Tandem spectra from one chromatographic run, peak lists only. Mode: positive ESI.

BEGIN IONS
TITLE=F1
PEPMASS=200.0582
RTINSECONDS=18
54.9848 5
56.9630 2
71.9490 5
98.9698 100
116.9790 3
139.9931 15
158.0037 1
158.9866 10
159.0227 8
176.9958 1
END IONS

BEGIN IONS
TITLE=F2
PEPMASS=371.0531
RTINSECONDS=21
116.9578 23
195.0249 40
268.2455 100
317.0376 96
335.0214 53
337.0445 13
353.9891 10
371.0535 14
END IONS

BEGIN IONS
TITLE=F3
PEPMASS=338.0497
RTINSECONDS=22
71.0389 29
73.0375 12
88.0643 14
88.0736 4
90.0634 18
105.0880 3
124.0418 3
126.0358 4
141.0701 3
144.1011 2
177.0444 99
179.0414 100
194.0690 4
196.0648 3
232.0423 10
285.0471 32
END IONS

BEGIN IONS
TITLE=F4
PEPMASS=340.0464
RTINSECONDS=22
71.0395 12
73.0351 18
88.0616 40
90.0621 4
96.9230 20
112.8971 24
176.0631 10
177.0462 67
179.0410 100
181.0350 46
237.0979 8
286.7643 26
323.0909 27
323.1051 59
END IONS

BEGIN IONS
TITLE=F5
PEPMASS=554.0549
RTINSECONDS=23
112.8959 100
114.8963 34
136.9370 11
191.9768 13
220.9397 14
246.7784 20
268.8349 5
270.8322 27
278.8978 24
286.7655 22
292.8723 22
293.8762 11
294.8787 28
296.8656 17
320.7140 9
389.9809 13
390.1215 38
411.9602 13
413.7597 20
421.9269 20
443.9013 17
455.9753 21
459.9000 49
486.7130 43
517.8367 59
517.8551 98
554.0511 31
END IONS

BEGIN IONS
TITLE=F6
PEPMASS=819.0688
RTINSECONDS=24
136.9383 18
218.9419 18
278.8973 26
292.8743 70
294.8722 100
294.9294 20
308.8525 21
316.9194 55
392.9090 33
398.9267 26
442.9026 26
458.8765 56
474.8518 44
524.7404 28
538.8800 22
540.7153 38
540.8788 60
556.8567 64
564.7520 19
622.9241 20
638.8593 68
638.9109 25
654.8256 29
654.8797 19
720.6970 29
720.8459 26
720.8698 27
720.8890 19
END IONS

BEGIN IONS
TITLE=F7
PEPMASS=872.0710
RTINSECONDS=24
112.8964 33
136.9404 45
210.8740 41
218.9425 100
234.9160 63
292.8717 93
294.8702 64
300.9467 40
301.9452 43
316.9178 72
332.8898 57
332.9075 23
414.8914 38
453.8065 26
459.8788 33
510.9402 28
554.8587 29
588.8144 23
674.7757 32
690.7305 24
691.9180 24
752.1000 34
752.1193 26
756.6082 26
771.7515 65
773.7685 39
773.9271 26
812.0762 35
END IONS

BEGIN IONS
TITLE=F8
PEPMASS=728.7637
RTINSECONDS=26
112.8961 18
136.9388 25
218.9408 17
234.9185 33
236.9154 32
238.9104 24
292.8747 38
294.8737 33
300.9441 20
316.9161 16
332.8921 31
334.8915 56
336.8945 26
368.8012 20
390.8524 19
414.9071 13
434.8392 26
450.8058 53
532.8044 24
532.8330 51
548.9387 18
572.8398 14
588.8024 21
628.8258 16
630.8169 62
668.7600 26
668.8088 15
728.7721 100
END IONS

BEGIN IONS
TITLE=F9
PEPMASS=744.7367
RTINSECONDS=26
136.9415 22
218.9451 16
234.9186 12
270.8240 14
286.7968 11
292.8729 47
294.8743 40
300.9447 14
302.9424 18
308.8499 26
310.8455 26
316.9215 21
318.9094 17
368.8535 12
390.8285 13
392.9011 11
450.8065 25
464.7850 15
466.7837 21
482.9212 11
548.7825 39
564.7550 34
564.9242 16
646.7192 11
646.7570 40
646.8069 13
714.7548 11
744.7396 100
END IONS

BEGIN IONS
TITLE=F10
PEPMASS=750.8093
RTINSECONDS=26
112.8965 12
136.9405 9
178.8776 4
218.9387 7
234.9141 15
276.9031 9
292.8759 74
300.9440 4
308.8509 11
316.9210 22
332.8974 11
374.8784 6
390.8459 4
390.8667 4
398.9217 7
406.8372 4
414.8872 6
456.7074 4
456.8871 10
472.8552 45
488.8300 15
496.9019 11
512.8669 4
554.8605 31
570.8325 53
586.8048 6
652.8354 43
750.8093 100
END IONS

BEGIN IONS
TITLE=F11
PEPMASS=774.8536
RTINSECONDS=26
136.9411 16
218.9416 24
234.9162 24
284.8048 1
294.8693 1
300.9449 22
308.8483 6
316.9204 82
332.8925 21
382.7809 3
382.9566 5
398.9230 25
414.8987 17
480.7581 2
480.9260 32
496.9002 58
504.8026 2
504.8714 1
512.8681 13
528.8412 2
578.7322 5
578.9006 46
594.8765 70
610.8503 11
676.7404 2
676.8790 34
692.8557 2
774.8542 100
END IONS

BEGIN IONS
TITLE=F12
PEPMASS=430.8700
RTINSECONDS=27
136.9407 81
234.1694 1
234.9174 100
332.8931 77
371.0008 3
430.8731 8
END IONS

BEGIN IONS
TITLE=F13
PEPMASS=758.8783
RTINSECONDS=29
136.9397 28
184.0718 17
218.9362 16
234.9090 13
292.8754 18
300.9449 56
316.9219 86
332.8889 12
366.8015 21
398.9217 51
414.8947 18
464.9329 14
480.9229 69
480.9694 14
496.8856 43
496.9158 14
562.7635 31
562.9176 26
578.9026 100
594.8935 39
600.8135 16
600.8532 21
660.7991 22
660.8954 80
676.7797 17
698.6042 17
698.8065 23
758.8777 93
END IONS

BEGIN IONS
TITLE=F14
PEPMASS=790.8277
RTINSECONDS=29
136.9408 18
176.8754 8
218.9435 29
234.9164 52
292.8705 10
300.9368 10
316.9225 63
316.9383 12
332.8960 61
338.8274 8
387.1943 9
414.8927 35
414.9121 9
496.8152 10
496.8867 33
496.8993 5
496.9190 7
512.8708 71
594.8514 6
594.8745 83
610.8463 74
610.8693 11
626.8146 15
692.7618 16
692.8401 48
730.7521 25
730.8605 20
790.8320 100
END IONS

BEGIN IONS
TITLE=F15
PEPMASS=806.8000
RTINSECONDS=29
136.9463 5
165.9668 3
184.0728 6
218.9413 29
234.9135 34
294.8738 15
316.9190 56
332.8954 97
392.9028 13
414.8940 65
420.2352 14
512.7739 15
512.8140 25
512.8646 100
528.8458 51
566.8771 21
610.8312 61
610.8685 70
610.9137 11
626.8162 17
626.8799 6
648.7229 22
708.7725 6
708.8514 18
746.7689 12
746.8441 6
746.8961 24
806.7908 86
END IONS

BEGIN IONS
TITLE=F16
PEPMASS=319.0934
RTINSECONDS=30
94.9308 9
111.9188 2
122.9255 4
136.9403 65
138.9387 86
160.8977 7
160.9097 2
176.8756 5
176.9288 3
218.9437 24
220.8988 9
220.9402 38
221.0352 4
234.9118 3
234.9242 4
236.9152 35
257.1191 4
274.9101 12
319.0934 100
END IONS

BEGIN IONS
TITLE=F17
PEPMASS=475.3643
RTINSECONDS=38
59.0634 100
60.0664 17
100.1128 5
376.2586 61
416.2221 5
473.7507 4
475.3680 75
END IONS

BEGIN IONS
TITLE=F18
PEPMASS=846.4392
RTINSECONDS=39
119.0868 11
135.0815 3
281.1387 6
295.1184 1
397.1995 2
415.2106 100
432.2370 43
846.4372 16
END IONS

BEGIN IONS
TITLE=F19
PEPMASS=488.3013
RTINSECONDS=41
59.0648 6
73.0798 3
74.0986 33
119.0846 11
133.0680 3
415.2165 27
428.0070 21
443.2082 4
488.2981 100
END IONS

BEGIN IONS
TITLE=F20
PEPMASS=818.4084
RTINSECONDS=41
105.0716 1
119.0860 9
121.0661 1
135.0818 2
147.0674 1
267.1229 3
281.1400 6
295.1178 2
387.1797 30
397.1971 2
404.2076 14
413.9094 3
415.2099 100
432.2361 50
453.1575 2
801.4003 2
818.4073 16
END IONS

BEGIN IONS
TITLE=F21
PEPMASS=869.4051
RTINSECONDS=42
453.1650 40
454.1696 58
455.1677 100
END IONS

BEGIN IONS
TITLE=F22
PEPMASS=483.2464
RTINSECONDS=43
69.0475 38
119.0870 14
133.0817 7
134.0948 3
135.0797 9
167.1068 2
280.2033 3
283.1787 9
284.1825 5
293.2505 6
347.2480 3
370.3222 4
388.3210 3
402.3562 3
411.3325 3
412.3219 3
412.3356 8
415.2074 28
415.2360 3
425.1401 3
429.3442 5
430.3394 15
447.3558 3
448.3506 38
465.3545 18
465.3907 3
466.3709 19
483.2455 100
END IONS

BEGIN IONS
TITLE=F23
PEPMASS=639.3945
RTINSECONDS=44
119.0860 4
135.0808 2
195.0363 5
225.1604 1
225.1967 100
253.0937 2
415.2087 8
416.2092 1
437.1973 4
445.2139 1
445.2442 3
453.1644 13
475.1323 1
535.1514 4
535.1800 2
579.0162 1
579.1351 1
639.3975 65
END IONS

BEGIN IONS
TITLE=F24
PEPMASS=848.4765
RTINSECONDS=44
119.0868 16
120.0899 6
135.0813 4
136.0843 1
281.1385 6
282.1420 4
283.1411 2
295.1200 2
296.1226 1
397.2023 1
398.2030 2
415.2119 70
416.2151 100
417.2175 64
432.2366 34
433.2415 48
434.2436 33
434.3100 2
END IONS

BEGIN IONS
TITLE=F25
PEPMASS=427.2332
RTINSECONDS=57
59.0625 36
89.0602 1
133.0850 1
195.0326 1
232.9907 4
233.1109 1
283.1737 1
284.1792 2
298.1361 1
324.3235 2
344.9813 1
345.3206 1
363.3250 4
367.2235 1
373.3094 2
390.9892 1
391.3225 6
409.2990 1
409.3310 4
410.3193 7
427.2347 100
END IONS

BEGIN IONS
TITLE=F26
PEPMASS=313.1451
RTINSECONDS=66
59.0639 2
65.0397 2
91.0559 90
93.0747 1
121.0293 6
121.0972 2
149.0231 100
159.0795 2
205.0813 8
205.0946 7
215.1395 4
222.1232 3
239.0654 4
240.1368 1
278.2401 2
295.2397 3
296.2154 2
296.2372 2
296.2628 5
296.2822 2
313.1434 34
END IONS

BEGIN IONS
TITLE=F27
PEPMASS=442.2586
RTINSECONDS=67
59.0634 1
69.0356 3
83.0534 1
85.0314 2
119.0849 14
129.0545 4
135.0778 3
199.1187 1
239.1504 1
263.1266 100
397.2006 72
406.3382 1
425.2830 2
442.2566 29
END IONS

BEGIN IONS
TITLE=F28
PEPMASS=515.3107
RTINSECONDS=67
59.0632 13
100.1124 5
119.0851 1
217.0059 1
217.0179 2
237.0782 5
321.2473 2
374.9962 2
416.2017 2
437.3455 2
480.3839 1
497.3585 2
498.3800 1
515.3130 100
END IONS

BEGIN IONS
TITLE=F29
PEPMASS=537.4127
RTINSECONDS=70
105.0713 12
121.0992 11
133.0680 16
134.0665 4
140.0657 5
145.1001 7
151.1487 9
223.1658 29
224.1729 14
282.0497 19
355.2537 11
373.2823 7
389.3430 15
399.1720 12
456.3837 8
465.3789 23
483.3705 19
484.3821 17
501.3914 27
502.3740 13
502.3962 70
519.3599 13
519.3831 13
519.4022 100
519.4236 9
520.2361 86
520.4170 18
537.4077 64
END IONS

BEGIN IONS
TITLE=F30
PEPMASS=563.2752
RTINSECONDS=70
59.0636 8
195.0380 12
504.3055 3
545.4177 14
563.2686 100
END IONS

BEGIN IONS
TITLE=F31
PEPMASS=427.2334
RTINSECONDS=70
59.0625 33
127.1090 2
149.0241 2
149.1310 1
232.9908 4
315.1799 2
324.3411 5
326.1703 3
344.9783 5
367.1667 2
367.2505 3
374.3163 3
392.3088 2
409.3219 4
427.2346 100
END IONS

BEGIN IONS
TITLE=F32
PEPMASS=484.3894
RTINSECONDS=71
88.0768 5
133.0844 6
135.0806 3
175.1504 3
177.1136 7
229.2153 6
263.1255 6
291.2408 5
319.2616 5
327.2031 15
337.2357 6
355.2522 3
385.3528 5
389.3413 11
395.3264 3
397.1958 8
403.3563 36
407.3448 6
413.3392 35
421.3484 5
421.3741 11
423.1265 4
423.3297 3
424.1656 4
431.3499 51
449.3611 47
467.3695 100
484.3839 82
END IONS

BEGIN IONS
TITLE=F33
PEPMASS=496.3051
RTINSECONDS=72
83.0850 4
83.0887 3
89.0597 4
100.1131 80
104.1098 4
105.1033 2
119.0838 13
133.0865 9
165.0912 3
166.0638 3
177.1141 5
184.0732 30
185.0787 22
186.0755 16
197.1877 3
218.0165 5
263.1280 70
283.1715 29
397.1996 100
415.3529 12
419.2387 5
443.3487 18
461.3615 22
478.3177 10
478.3565 13
479.2722 4
479.3541 7
479.4011 12
END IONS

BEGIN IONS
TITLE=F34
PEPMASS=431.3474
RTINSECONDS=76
59.0629 73
116.9654 2
134.9762 1
195.0362 11
237.0833 14
237.1401 1
387.2546 2
413.2958 4
414.3042 6
431.3455 100
END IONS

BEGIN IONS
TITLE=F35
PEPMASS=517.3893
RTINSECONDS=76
104.1092 3
135.1172 8
146.9827 7
147.9905 2
189.1245 7
197.1322 3
312.2599 14
329.7932 10
457.2356 12
458.2290 100
463.3557 61
499.3635 12
499.3875 28
END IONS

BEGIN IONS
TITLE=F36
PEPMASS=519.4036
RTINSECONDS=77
59.0634 1
105.0731 6
124.9953 4
173.1314 3
184.0738 4
185.0820 3
237.1346 12
465.3774 4
501.3192 17
501.3819 15
501.4019 17
519.4071 100
END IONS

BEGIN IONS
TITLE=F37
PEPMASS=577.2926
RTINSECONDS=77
59.0629 13
89.0601 2
195.0354 5
278.2201 3
456.9343 2
517.3160 4
560.3588 9
560.3909 9
577.2893 100
END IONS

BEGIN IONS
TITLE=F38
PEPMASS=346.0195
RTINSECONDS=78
70.0674 2
98.9895 2
113.1092 3
115.1231 7
141.0034 4
142.9792 2
153.9891 2
154.0259 2
157.0964 5
168.0064 4
171.0078 3
172.9870 8
196.0411 4
198.0188 2
214.0536 5
229.9979 2
240.0333 5
242.0128 2
256.0296 3
258.0402 5
284.0194 12
285.9960 3
286.0037 4
301.1010 4
302.0279 32
328.0049 4
329.0775 4
346.0195 100
END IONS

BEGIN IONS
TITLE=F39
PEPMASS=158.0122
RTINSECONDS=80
54.9886 7
56.9679 13
71.9526 3
98.9769 100
140.0745 5
END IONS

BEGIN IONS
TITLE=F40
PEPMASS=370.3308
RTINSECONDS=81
55.0557 7
57.0723 3
67.0605 5
81.0725 14
97.0597 2
109.1047 12
135.1162 14
161.1305 23
187.1520 9
193.1528 6
197.1511 6
212.2063 10
214.1866 20
223.1678 7
228.1939 13
228.2149 20
307.3058 16
317.2674 20
317.2794 28
334.3073 8
334.3143 16
335.2959 100
352.3186 92
353.2546 17
END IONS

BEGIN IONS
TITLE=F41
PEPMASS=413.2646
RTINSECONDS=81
59.0624 3
133.0663 1
148.8916 1
232.9831 19
250.9928 6
277.2124 8
293.0034 22
311.0151 9
353.0220 10
353.0409 8
395.1807 4
413.2631 100
END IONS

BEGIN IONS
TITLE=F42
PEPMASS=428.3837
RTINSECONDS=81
59.0630 66
119.0859 1
263.1232 8
277.1390 23
393.2178 18
411.2374 16
428.3896 100
END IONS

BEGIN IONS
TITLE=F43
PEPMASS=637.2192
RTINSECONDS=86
59.0632 13
90.0674 1
133.0853 1
166.1043 1
177.1193 1
248.2084 2
292.2338 1
494.3092 1
520.3259 1
559.3655 3
577.3724 2
579.3559 1
619.4256 4
620.4294 6
635.1686 1
635.1918 1
637.2197 100
END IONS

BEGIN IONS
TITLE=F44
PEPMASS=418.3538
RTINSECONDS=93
129.0542 1
201.1128 7
256.9584 8
317.1736 12
355.2752 14
400.3024 10
418.3551 100
END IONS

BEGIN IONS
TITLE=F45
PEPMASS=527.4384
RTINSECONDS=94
59.0625 35
89.0585 1
133.0850 1
177.1077 1
184.0673 4
327.2020 7
327.2205 2
328.2087 4
468.2780 1
469.3109 1
510.3983 3
527.4379 100
END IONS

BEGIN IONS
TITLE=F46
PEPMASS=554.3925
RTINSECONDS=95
125.0052 1
184.0738 40
279.2386 1
293.2455 2
343.2562 1
347.3040 2
371.0988 3
478.3200 7
496.3398 100
501.3685 4
519.4037 13
537.4019 11
554.3927 30
END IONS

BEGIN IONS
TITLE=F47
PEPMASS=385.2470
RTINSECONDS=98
58.9010 2
59.0634 100
59.0914 1
208.1738 2
368.3176 2
368.3322 2
385.2528 49
END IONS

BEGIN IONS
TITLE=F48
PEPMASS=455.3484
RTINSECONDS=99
59.0633 38
195.0374 4
261.1092 3
313.2933 5
314.2754 26
437.2768 7
455.3460 100
END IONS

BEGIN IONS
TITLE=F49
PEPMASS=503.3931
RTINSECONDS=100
89.0602 5
105.0711 2
121.0643 6
122.0659 2
133.0858 9
134.0862 4
147.0757 3
165.0929 5
166.0967 4
177.1090 3
177.1266 2
178.1154 2
209.1157 2
210.1159 2
247.2090 4
248.2102 4
291.2295 6
292.2345 11
336.2594 4
355.2913 2
359.2037 11
360.2066 24
380.2925 2
400.2583 2
444.2744 12
467.3897 2
485.3668 2
486.3491 100
END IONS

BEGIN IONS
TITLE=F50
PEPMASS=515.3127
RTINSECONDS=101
89.0610 1
104.1078 12
136.9297 1
162.9456 2
184.0710 2
192.9594 1
236.9821 1
240.1021 2
260.9213 1
295.1940 1
313.2766 7
316.9519 1
329.2083 2
346.0096 1
359.1783 1
419.1899 3
419.2541 1
431.1884 3
431.2085 2
433.1900 2
470.3892 1
475.2115 2
476.7704 1
478.2542 4
478.3268 17
485.7814 5
513.6589 1
515.3139 100
END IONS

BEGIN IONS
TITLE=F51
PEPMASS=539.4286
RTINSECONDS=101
125.0957 2
137.1374 3
177.1707 3
223.1669 4
235.1690 3
235.2479 2
245.2224 3
249.2587 2
265.2235 2
319.2142 3
343.2644 11
361.2763 2
379.2621 3
391.3516 17
392.3602 7
393.3692 5
405.3743 3
457.3929 5
467.3977 4
468.3803 2
479.2677 2
485.3962 13
486.3976 7
503.4095 44
504.4102 26
521.4183 100
522.4274 11
539.4299 18
END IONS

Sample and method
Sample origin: Homo sapiens
Study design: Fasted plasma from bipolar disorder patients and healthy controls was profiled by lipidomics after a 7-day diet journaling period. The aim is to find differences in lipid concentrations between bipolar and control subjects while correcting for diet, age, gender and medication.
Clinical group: healthy control
Material: fasted plasma
Method: positive mode QTOF
Project: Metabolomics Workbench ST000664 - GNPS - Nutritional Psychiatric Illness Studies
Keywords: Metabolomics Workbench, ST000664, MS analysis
